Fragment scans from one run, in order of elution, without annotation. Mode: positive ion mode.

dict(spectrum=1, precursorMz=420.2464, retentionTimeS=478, peaks=[(131.087, 5), (151.109, 6), (154.063, 5), (191.069, 6), (195.100, 5), (197.080, 100), (198.083, 7), (219.100, 5), (231.099, 5), (232.103, 5), (237.111, 9), (251.129, 9), (263.130, 11), (400.329, 10), (401.229, 19), (402.235, 8), (418.370, 6), (420.246, 13)])

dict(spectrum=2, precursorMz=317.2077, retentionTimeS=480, peaks=[(85.067, 4), (85.102, 5), (121.083, 3), (139.114, 3), (172.951, 7), (177.099, 4), (178.175, 4), (229.181, 4), (250.977, 4), (272.143, 5), (275.127, 11), (281.245, 6), (300.197, 4), (307.006, 3), (313.019, 4), (313.133, 4), (315.163, 4), (317.207, 100)])

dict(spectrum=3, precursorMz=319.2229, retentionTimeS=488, peaks=[(81.036, 6), (83.089, 4), (97.106, 7), (115.965, 5), (120.091, 4), (131.084, 6), (149.099, 5), (173.094, 5), (175.147, 5), (185.055, 6), (195.017, 5), (210.120, 4), (254.162, 5), (279.115, 6), (296.202, 6), (300.293, 5), (317.210, 33), (319.222, 100)])

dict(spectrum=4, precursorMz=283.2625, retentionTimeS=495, peaks=[(81.071, 62), (85.103, 67), (88.039, 79), (95.087, 51), (97.101, 100), (125.094, 67), (135.118, 46), (136.930, 55), (149.132, 58), (154.943, 71), (172.081, 47), (172.953, 51), (181.156, 56), (190.964, 68), (228.975, 50), (239.240, 49), (240.096, 65), (279.152, 46)])

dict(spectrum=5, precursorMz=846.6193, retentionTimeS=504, peaks=[(104.107, 8), (146.981, 2), (341.305, 5), (487.278, 30), (488.283, 7), (546.352, 100), (547.355, 27), (548.358, 5)])

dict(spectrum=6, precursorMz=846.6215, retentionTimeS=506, peaks=[(104.107, 6), (146.981, 3), (341.301, 4), (487.280, 30), (488.281, 9), (546.353, 100), (547.355, 28), (548.357, 5)])

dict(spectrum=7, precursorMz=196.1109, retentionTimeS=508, peaks=[(77.040, 8), (80.058, 9), (93.068, 10), (95.082, 11), (106.079, 9), (109.061, 9), (109.103, 8), (121.099, 39), (131.001, 52), (135.117, 10), (136.048, 14), (139.112, 7), (149.010, 77), (154.968, 8), (167.021, 20), (177.160, 11), (187.102, 8), (196.110, 100)])

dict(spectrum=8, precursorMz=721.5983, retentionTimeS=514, peaks=[(147.117, 4), (149.134, 5), (161.132, 5), (203.180, 3), (215.180, 6), (229.193, 4), (303.231, 4), (321.259, 5), (329.246, 3), (339.269, 6), (375.259, 5), (385.310, 100), (386.314, 38), (403.321, 36), (404.322, 15), (421.332, 22), (422.333, 4), (719.444, 4)])

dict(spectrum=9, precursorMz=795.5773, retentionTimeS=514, peaks=[(375.249, 100), (376.253, 21), (377.259, 3), (443.313, 38), (444.320, 9), (461.326, 5)])

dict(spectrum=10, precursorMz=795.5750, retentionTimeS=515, peaks=[(155.011, 2), (355.261, 2), (375.250, 100), (376.252, 22), (377.248, 2), (443.310, 36), (444.315, 9), (461.320, 7)])

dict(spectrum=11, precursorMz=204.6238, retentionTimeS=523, peaks=[(79.056, 6), (81.070, 10), (83.087, 8), (97.103, 4), (109.104, 5), (121.099, 4), (131.001, 64), (135.119, 6), (149.012, 48), (149.134, 5), (150.011, 4), (151.146, 3), (163.136, 4), (167.021, 37), (184.114, 6), (193.116, 100), (194.119, 6), (202.120, 20)])

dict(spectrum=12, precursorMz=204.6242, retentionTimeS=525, peaks=[(79.053, 4), (81.074, 7), (98.105, 4), (107.086, 4), (109.103, 10), (111.117, 5), (121.104, 11), (122.106, 3), (127.112, 4), (131.002, 36), (135.113, 4), (138.055, 4), (149.012, 58), (163.086, 3), (167.022, 24), (184.110, 5), (193.116, 100), (202.118, 11)])

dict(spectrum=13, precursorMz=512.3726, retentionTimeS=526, peaks=[(104.108, 6), (131.001, 4), (193.117, 3), (223.049, 3), (230.134, 10), (293.177, 4), (311.189, 17), (312.193, 4), (329.198, 10), (341.304, 7), (348.241, 100), (348.743, 43), (349.243, 8), (350.237, 4), (367.211, 3), (385.223, 2), (510.387, 17), (512.371, 13)])

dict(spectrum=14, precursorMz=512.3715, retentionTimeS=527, peaks=[(104.106, 10), (112.027, 4), (131.001, 3), (149.011, 3), (184.070, 5), (230.135, 10), (237.219, 5), (293.176, 6), (294.180, 3), (311.188, 19), (312.186, 4), (329.199, 10), (341.305, 11), (348.241, 100), (348.743, 43), (349.251, 14), (510.391, 25), (512.376, 15)])

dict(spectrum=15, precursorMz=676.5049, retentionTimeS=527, peaks=[(230.133, 2), (311.188, 4), (329.198, 2), (348.242, 22), (348.743, 8), (351.249, 100), (352.252, 13), (512.372, 11), (512.873, 8), (513.372, 3)])

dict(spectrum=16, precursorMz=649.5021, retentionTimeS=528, peaks=[(321.239, 100), (322.244, 22), (351.250, 11), (353.267, 4), (646.366, 2), (646.398, 2), (647.436, 3)])

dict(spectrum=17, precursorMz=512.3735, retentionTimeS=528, peaks=[(104.106, 10), (112.028, 6), (149.009, 5), (184.074, 8), (193.116, 7), (223.051, 8), (230.134, 17), (239.145, 5), (311.189, 28), (312.191, 11), (329.199, 11), (341.304, 50), (342.311, 11), (348.242, 100), (348.743, 44), (349.250, 7), (510.393, 21), (512.373, 17)])

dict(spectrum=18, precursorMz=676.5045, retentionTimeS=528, peaks=[(311.188, 3), (329.199, 2), (348.242, 13), (348.744, 6), (351.250, 100), (352.253, 14), (512.372, 14), (512.873, 7)])

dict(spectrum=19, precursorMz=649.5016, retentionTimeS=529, peaks=[(321.239, 100), (322.243, 19), (323.245, 4), (351.250, 13), (352.255, 3), (353.263, 2), (647.439, 2)])

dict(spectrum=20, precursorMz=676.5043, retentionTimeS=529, peaks=[(311.188, 2), (348.242, 14), (348.745, 6), (349.247, 2), (351.250, 100), (352.253, 17), (353.259, 2), (512.372, 12), (512.877, 8)])

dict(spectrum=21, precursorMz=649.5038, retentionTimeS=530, peaks=[(125.100, 2), (321.240, 100), (322.245, 14), (322.266, 13), (323.271, 5), (348.241, 3), (351.252, 14), (353.263, 3), (646.358, 2), (646.406, 4), (647.454, 6)])

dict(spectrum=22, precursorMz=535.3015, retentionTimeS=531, peaks=[(104.108, 24), (125.002, 6), (176.993, 8), (184.073, 47), (195.002, 39), (234.158, 4), (269.038, 10), (313.273, 4), (341.304, 28), (342.305, 5), (355.317, 5), (443.253, 7), (461.259, 4), (517.293, 4), (532.333, 5), (532.378, 5), (533.372, 8), (535.301, 100)])

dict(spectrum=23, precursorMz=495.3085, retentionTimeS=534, peaks=[(95.088, 16), (104.110, 21), (123.119, 26), (137.094, 16), (140.068, 55), (141.068, 12), (155.008, 38), (184.072, 31), (229.047, 20), (271.247, 12), (329.193, 11), (341.309, 100), (342.310, 16), (421.269, 14), (458.372, 11), (477.311, 21), (492.330, 19), (493.345, 18)])

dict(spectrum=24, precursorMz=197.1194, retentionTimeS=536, peaks=[(79.056, 9), (81.071, 67), (97.097, 11), (105.069, 7), (107.085, 8), (109.101, 10), (119.006, 9), (123.114, 29), (131.003, 100), (136.078, 8), (147.119, 10), (149.011, 69), (150.016, 8), (151.145, 9), (167.025, 62), (171.016, 16), (178.104, 9), (197.122, 29)])

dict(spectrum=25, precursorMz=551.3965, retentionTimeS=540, peaks=[(112.030, 4), (131.001, 7), (145.084, 6), (149.011, 6), (167.021, 3), (197.119, 6), (206.121, 5), (243.143, 12), (313.273, 14), (319.195, 6), (337.203, 23), (338.208, 6), (374.257, 100), (374.758, 51), (375.261, 11), (548.376, 3), (549.378, 3), (551.393, 10)])

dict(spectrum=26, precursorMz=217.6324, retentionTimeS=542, peaks=[(81.072, 10), (93.072, 11), (95.087, 13), (97.102, 5), (100.994, 4), (107.088, 9), (131.002, 43), (133.099, 4), (137.127, 4), (149.013, 58), (161.130, 4), (167.022, 22), (185.036, 4), (197.118, 75), (198.121, 4), (198.251, 4), (206.125, 100), (207.129, 8)])

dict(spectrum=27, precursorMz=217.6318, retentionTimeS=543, peaks=[(81.069, 7), (95.088, 11), (116.986, 8), (119.085, 5), (121.104, 7), (123.116, 6), (131.001, 41), (133.103, 12), (135.116, 9), (149.012, 62), (149.136, 6), (161.130, 6), (167.023, 42), (197.118, 78), (206.124, 100), (207.128, 6), (208.119, 5), (215.129, 8)])

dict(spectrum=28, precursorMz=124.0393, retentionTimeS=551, peaks=[(80.051, 8), (124.039, 100)])

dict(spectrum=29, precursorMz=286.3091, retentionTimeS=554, peaks=[(83.088, 10), (85.101, 9), (97.099, 14), (152.055, 10), (249.215, 7), (252.203, 6), (268.293, 5), (284.222, 7), (284.326, 6), (286.309, 100)])

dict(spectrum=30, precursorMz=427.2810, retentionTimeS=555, peaks=[(118.032, 3), (120.079, 6), (126.030, 7), (139.112, 4), (142.059, 3), (147.114, 4), (149.091, 3), (151.079, 4), (190.037, 10), (197.135, 3), (248.143, 9), (368.352, 3), (374.270, 8), (374.763, 10), (410.371, 4), (424.187, 4), (425.290, 7), (427.278, 100)])

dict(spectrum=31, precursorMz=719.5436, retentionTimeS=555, peaks=[(243.144, 5), (319.191, 5), (337.205, 5), (365.265, 25), (366.268, 8), (367.274, 8), (368.259, 14), (368.763, 8), (369.259, 7), (374.258, 24), (374.761, 15), (377.264, 100), (378.267, 17), (543.407, 4), (545.398, 18), (545.896, 10), (546.400, 4), (551.402, 7)])

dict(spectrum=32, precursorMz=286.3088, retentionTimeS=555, peaks=[(159.079, 13), (216.098, 8), (219.120, 8), (238.038, 8), (265.177, 9), (277.147, 9), (284.258, 6), (284.330, 10), (286.310, 100)])

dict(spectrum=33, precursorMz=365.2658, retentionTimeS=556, peaks=[(85.102, 42), (96.091, 49), (109.100, 57), (131.002, 77), (138.060, 42), (175.111, 55), (189.010, 46), (237.143, 57), (304.222, 62), (307.197, 100), (325.208, 54), (338.213, 43), (339.239, 62), (343.187, 45), (347.246, 58), (347.294, 62), (348.345, 75), (363.368, 55)])

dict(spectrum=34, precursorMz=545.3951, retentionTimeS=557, peaks=[(131.001, 17), (149.012, 18), (206.126, 12), (237.225, 10), (243.135, 15), (319.196, 13), (325.200, 18), (337.204, 50), (343.207, 15), (366.268, 28), (367.279, 13), (368.257, 100), (368.759, 58), (374.257, 78), (374.756, 28), (543.267, 10), (543.366, 23), (545.388, 42)])

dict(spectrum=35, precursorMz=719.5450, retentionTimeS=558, peaks=[(337.207, 14), (365.267, 17), (366.262, 6), (367.275, 11), (368.258, 15), (368.760, 6), (369.268, 3), (374.259, 28), (374.759, 10), (377.267, 100), (378.269, 26), (379.268, 3), (545.395, 14), (545.894, 10), (546.403, 8), (551.392, 5), (551.898, 6), (716.454, 4)])

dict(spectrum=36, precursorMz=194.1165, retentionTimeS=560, peaks=[(135.043, 34), (175.143, 10), (180.125, 8), (194.114, 100)])

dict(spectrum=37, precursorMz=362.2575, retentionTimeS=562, peaks=[(95.090, 6), (131.005, 4), (147.115, 7), (149.009, 6), (167.021, 8), (231.150, 5), (243.150, 6), (263.722, 5), (268.295, 6), (331.211, 8), (337.204, 7), (338.203, 7), (339.764, 6), (345.249, 5), (360.252, 7), (360.285, 7), (360.362, 52), (362.256, 100)])

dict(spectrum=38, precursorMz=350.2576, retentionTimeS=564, peaks=[(93.016, 4), (112.029, 25), (112.994, 4), (114.024, 4), (120.990, 4), (149.012, 7), (223.054, 8), (231.139, 8), (312.230, 4), (313.211, 4), (313.274, 6), (327.758, 7), (329.149, 3), (331.217, 18), (331.283, 7), (336.186, 4), (348.259, 25), (350.258, 100)])

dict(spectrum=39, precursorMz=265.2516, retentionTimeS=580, peaks=[(97.108, 8), (106.067, 8), (107.085, 7), (111.124, 7), (115.054, 6), (121.103, 6), (129.128, 6), (135.120, 8), (138.080, 7), (149.135, 6), (164.985, 8), (203.121, 6), (219.113, 11), (246.189, 6), (247.108, 6), (247.242, 11), (248.248, 8), (265.249, 100)])

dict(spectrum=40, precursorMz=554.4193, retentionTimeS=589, peaks=[(112.029, 3), (131.001, 2), (207.137, 2), (223.048, 3), (244.150, 11), (321.209, 5), (339.222, 17), (340.223, 4), (357.232, 6), (376.273, 100), (376.775, 39), (377.279, 9), (377.781, 2), (395.246, 4), (554.419, 20)])

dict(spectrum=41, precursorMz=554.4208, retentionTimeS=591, peaks=[(112.032, 2), (207.129, 3), (223.049, 5), (244.148, 14), (321.210, 6), (339.220, 20), (340.222, 4), (357.230, 10), (358.231, 2), (376.272, 100), (376.775, 47), (377.276, 8), (395.245, 4), (554.420, 19)])

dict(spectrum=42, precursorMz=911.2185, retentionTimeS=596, peaks=[(131.000, 2), (223.048, 3), (244.151, 10), (321.209, 5), (339.220, 17), (340.221, 3), (357.231, 6), (376.273, 100), (376.775, 45), (377.274, 12), (377.776, 4), (378.272, 3), (554.421, 59), (554.924, 40), (555.422, 16), (555.920, 6), (556.421, 3)])

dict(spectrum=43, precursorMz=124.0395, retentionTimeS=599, peaks=[(123.057, 5), (123.093, 15), (123.114, 5), (124.040, 100), (124.088, 64)])

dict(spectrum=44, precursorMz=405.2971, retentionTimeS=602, peaks=[(139.117, 2), (151.018, 2), (151.099, 2), (155.008, 1), (171.140, 11), (172.139, 4), (249.175, 2), (265.250, 4), (286.248, 2), (331.124, 2), (347.218, 2), (361.286, 2), (385.239, 2), (387.764, 2), (403.236, 2), (403.282, 5), (403.319, 2), (405.295, 100)])

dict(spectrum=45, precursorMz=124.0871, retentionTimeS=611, peaks=[(115.960, 6), (124.087, 100)])

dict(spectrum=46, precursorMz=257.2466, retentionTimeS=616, peaks=[(95.088, 7), (97.099, 8), (98.104, 10), (103.076, 8), (104.074, 6), (118.970, 8), (121.096, 8), (125.097, 6), (139.153, 8), (143.086, 6), (163.148, 12), (164.149, 7), (173.155, 8), (205.182, 7), (213.106, 13), (234.950, 7), (235.101, 15), (257.245, 100)])

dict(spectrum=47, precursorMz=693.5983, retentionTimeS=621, peaks=[(351.285, 100), (352.290, 17), (353.293, 4), (363.284, 8), (364.290, 2), (365.301, 53), (366.305, 6), (371.251, 2), (581.244, 5), (637.304, 8), (659.276, 3), (690.439, 2), (690.504, 2), (691.492, 2), (691.551, 2)])

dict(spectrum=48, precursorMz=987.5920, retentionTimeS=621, peaks=[(351.287, 64), (352.289, 9), (495.259, 2), (659.174, 2), (659.288, 100), (659.788, 3), (660.289, 34), (661.290, 7), (987.589, 6)])

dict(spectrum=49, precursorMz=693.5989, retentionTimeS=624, peaks=[(339.284, 2), (351.286, 100), (352.289, 22), (353.293, 2), (363.286, 12), (364.294, 3), (365.301, 34), (366.306, 11), (381.297, 4), (690.494, 2), (691.458, 2), (691.513, 3)])

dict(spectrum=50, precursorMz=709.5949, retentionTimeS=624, peaks=[(305.236, 3), (351.286, 100), (352.287, 22), (353.292, 4), (355.258, 3), (365.300, 9), (366.314, 3), (379.287, 3), (381.295, 11), (427.311, 4), (707.486, 3)])

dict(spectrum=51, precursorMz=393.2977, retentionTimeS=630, peaks=[(86.098, 48), (132.102, 100), (133.109, 3), (159.119, 2), (165.157, 3), (173.099, 2), (195.014, 2), (265.196, 2), (265.248, 4), (345.213, 2), (350.334, 6), (351.279, 5), (352.288, 4), (378.329, 6), (391.312, 4), (393.296, 44)])

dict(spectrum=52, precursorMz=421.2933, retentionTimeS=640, peaks=[(95.085, 1), (115.055, 2), (123.038, 2), (127.070, 2), (132.110, 1), (137.130, 1), (155.010, 2), (155.080, 1), (170.115, 1), (175.986, 2), (185.099, 3), (326.036, 2), (329.160, 1), (339.290, 3), (347.300, 2), (381.309, 2), (419.313, 6), (421.290, 100)])

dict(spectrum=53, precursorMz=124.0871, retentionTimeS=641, peaks=[(102.950, 3), (124.087, 100)])

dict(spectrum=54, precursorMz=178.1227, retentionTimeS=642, peaks=[(119.047, 18), (120.057, 8), (178.124, 100)])

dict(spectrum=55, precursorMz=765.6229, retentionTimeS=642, peaks=[(101.071, 5), (379.267, 2), (381.297, 38), (382.302, 8), (407.314, 100), (408.318, 20), (409.315, 5)])

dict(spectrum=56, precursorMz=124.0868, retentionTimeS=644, peaks=[(89.109, 7), (96.046, 5), (116.973, 5), (124.088, 100)])

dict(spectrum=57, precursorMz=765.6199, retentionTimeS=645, peaks=[(101.073, 12), (123.114, 3), (184.069, 5), (279.229, 5), (377.287, 3), (379.268, 3), (381.297, 30), (382.296, 6), (405.268, 2), (407.313, 100), (408.316, 26), (451.304, 2), (480.269, 5), (624.835, 4), (762.533, 5), (763.438, 4), (763.536, 4), (763.586, 5)])

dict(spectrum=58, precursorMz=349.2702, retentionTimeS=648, peaks=[(109.100, 5), (135.113, 2), (137.139, 6), (141.127, 3), (151.112, 3), (184.060, 3), (199.128, 5), (203.176, 5), (220.138, 4), (220.986, 3), (222.063, 4), (225.057, 3), (227.196, 4), (252.266, 3), (273.148, 4), (291.161, 3), (329.117, 4), (349.267, 100)])

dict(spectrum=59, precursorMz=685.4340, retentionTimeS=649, peaks=[(117.073, 5), (123.021, 4), (178.096, 4), (215.147, 8), (275.944, 4), (277.217, 4), (349.012, 4), (381.171, 6), (431.331, 4), (530.400, 4), (622.897, 4), (648.087, 4), (676.229, 4), (682.433, 5), (682.529, 4), (683.503, 9), (683.570, 4), (685.437, 100)])

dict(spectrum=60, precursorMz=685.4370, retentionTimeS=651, peaks=[(279.229, 5), (311.263, 5), (313.163, 5), (317.164, 5), (345.133, 4), (357.846, 6), (394.213, 5), (416.378, 5), (587.488, 5), (611.344, 6), (612.013, 6), (668.505, 5), (682.381, 6), (682.470, 8), (682.516, 12), (683.485, 11), (683.576, 7), (685.427, 100)])

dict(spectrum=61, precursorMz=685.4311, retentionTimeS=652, peaks=[(86.098, 5), (95.050, 4), (155.087, 4), (166.060, 5), (235.172, 5), (264.235, 5), (313.265, 4), (339.276, 4), (391.323, 5), (431.316, 6), (465.107, 6), (549.499, 4), (667.433, 5), (682.488, 9), (683.414, 5), (683.525, 18), (683.562, 14), (685.436, 100)])

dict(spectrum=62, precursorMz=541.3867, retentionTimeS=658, peaks=[(88.088, 8), (110.038, 10), (201.028, 9), (206.091, 7), (220.101, 7), (255.195, 7), (262.151, 17), (275.162, 14), (282.276, 10), (283.273, 8), (503.424, 8), (504.505, 8), (538.360, 9), (539.030, 8), (539.271, 16), (539.367, 67), (539.412, 17), (541.390, 100)])

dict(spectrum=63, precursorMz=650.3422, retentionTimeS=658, peaks=[(144.062, 16), (168.067, 14), (186.077, 22), (199.991, 7), (204.086, 17), (236.991, 8), (252.268, 9), (254.999, 8), (264.272, 25), (269.111, 8), (280.991, 9), (366.139, 71), (367.146, 14), (641.336, 18), (647.403, 8), (647.483, 13), (648.480, 13), (650.340, 100)])

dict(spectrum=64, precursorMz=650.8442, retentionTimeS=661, peaks=[(144.066, 37), (186.075, 40), (204.083, 43), (205.098, 16), (260.006, 20), (264.271, 43), (265.269, 17), (279.002, 25), (297.009, 18), (366.138, 87), (367.148, 18), (536.507, 22), (647.391, 31), (647.487, 16), (648.450, 14), (648.838, 24), (649.333, 14), (650.843, 100)])

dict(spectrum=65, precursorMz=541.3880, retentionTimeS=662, peaks=[(108.050, 6), (175.073, 4), (191.105, 6), (233.108, 5), (262.145, 7), (311.291, 5), (345.233, 6), (397.129, 4), (470.370, 4), (499.277, 8), (504.419, 5), (521.390, 5), (538.035, 6), (538.368, 5), (539.326, 10), (539.373, 16), (539.405, 16), (541.386, 100)])

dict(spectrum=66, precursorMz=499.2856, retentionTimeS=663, peaks=[(103.868, 7), (189.024, 5), (191.176, 5), (202.096, 9), (219.175, 8), (258.145, 6), (285.189, 9), (367.262, 7), (385.147, 6), (386.151, 6), (388.222, 8), (439.229, 5), (443.217, 16), (496.339, 6), (497.332, 8), (497.378, 19), (497.424, 7), (499.285, 100)])

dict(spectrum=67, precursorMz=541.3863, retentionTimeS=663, peaks=[(161.058, 4), (190.021, 4), (203.140, 4), (231.123, 4), (234.123, 5), (263.160, 5), (313.369, 4), (332.132, 4), (343.226, 5), (385.269, 4), (389.377, 4), (391.329, 4), (498.414, 4), (518.498, 5), (523.382, 4), (539.340, 19), (539.417, 10), (541.384, 100)])

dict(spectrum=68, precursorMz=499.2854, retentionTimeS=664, peaks=[(85.027, 4), (155.010, 4), (163.105, 4), (189.129, 4), (199.127, 4), (202.093, 12), (219.173, 5), (244.132, 5), (251.198, 7), (282.113, 4), (303.229, 5), (369.287, 7), (395.259, 8), (443.281, 4), (464.281, 4), (496.356, 5), (497.360, 11), (499.286, 100)])

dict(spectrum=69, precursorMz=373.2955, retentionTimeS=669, peaks=[(85.100, 6), (115.967, 6), (130.965, 7), (131.002, 7), (166.985, 22), (170.982, 7), (172.971, 5), (184.996, 6), (198.079, 7), (199.036, 6), (202.013, 5), (207.030, 9), (217.036, 5), (220.012, 6), (290.101, 6), (371.711, 6), (371.795, 13), (373.297, 100)])

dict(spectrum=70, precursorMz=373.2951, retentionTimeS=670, peaks=[(130.999, 9), (153.019, 9), (158.993, 10), (163.980, 8), (164.980, 9), (166.959, 10), (166.986, 20), (168.985, 9), (192.997, 18), (215.135, 8), (219.054, 8), (221.055, 14), (224.885, 8), (270.094, 8), (280.153, 9), (343.293, 14), (371.791, 8), (373.294, 100)])

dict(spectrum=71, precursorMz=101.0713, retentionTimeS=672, peaks=[(97.030, 11), (101.071, 100)])

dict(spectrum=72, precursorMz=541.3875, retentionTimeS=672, peaks=[(101.070, 3), (179.104, 3), (191.067, 2), (201.085, 3), (203.142, 3), (206.054, 3), (234.086, 5), (262.152, 3), (276.164, 2), (307.277, 3), (383.276, 3), (458.379, 3), (485.939, 3), (523.399, 3), (538.406, 6), (539.319, 8), (539.397, 10), (541.387, 100)])

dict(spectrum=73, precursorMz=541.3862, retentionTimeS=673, peaks=[(163.071, 4), (217.083, 5), (262.136, 4), (263.169, 4), (291.181, 3), (299.258, 3), (318.219, 3), (327.206, 3), (430.911, 3), (484.218, 3), (494.848, 3), (536.771, 3), (538.316, 3), (538.392, 8), (538.452, 3), (539.321, 8), (539.380, 10), (541.381, 100)])

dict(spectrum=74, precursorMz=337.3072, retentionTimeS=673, peaks=[(95.088, 12), (111.119, 10), (122.086, 13), (135.087, 10), (135.116, 13), (169.013, 9), (275.265, 9), (292.291, 12), (293.241, 9), (298.268, 11), (298.311, 92), (299.312, 11), (305.290, 10), (317.294, 63), (318.300, 45), (319.297, 14), (335.307, 100), (337.306, 36)])

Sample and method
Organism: Mus musculus
Acquired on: maXis
Preparation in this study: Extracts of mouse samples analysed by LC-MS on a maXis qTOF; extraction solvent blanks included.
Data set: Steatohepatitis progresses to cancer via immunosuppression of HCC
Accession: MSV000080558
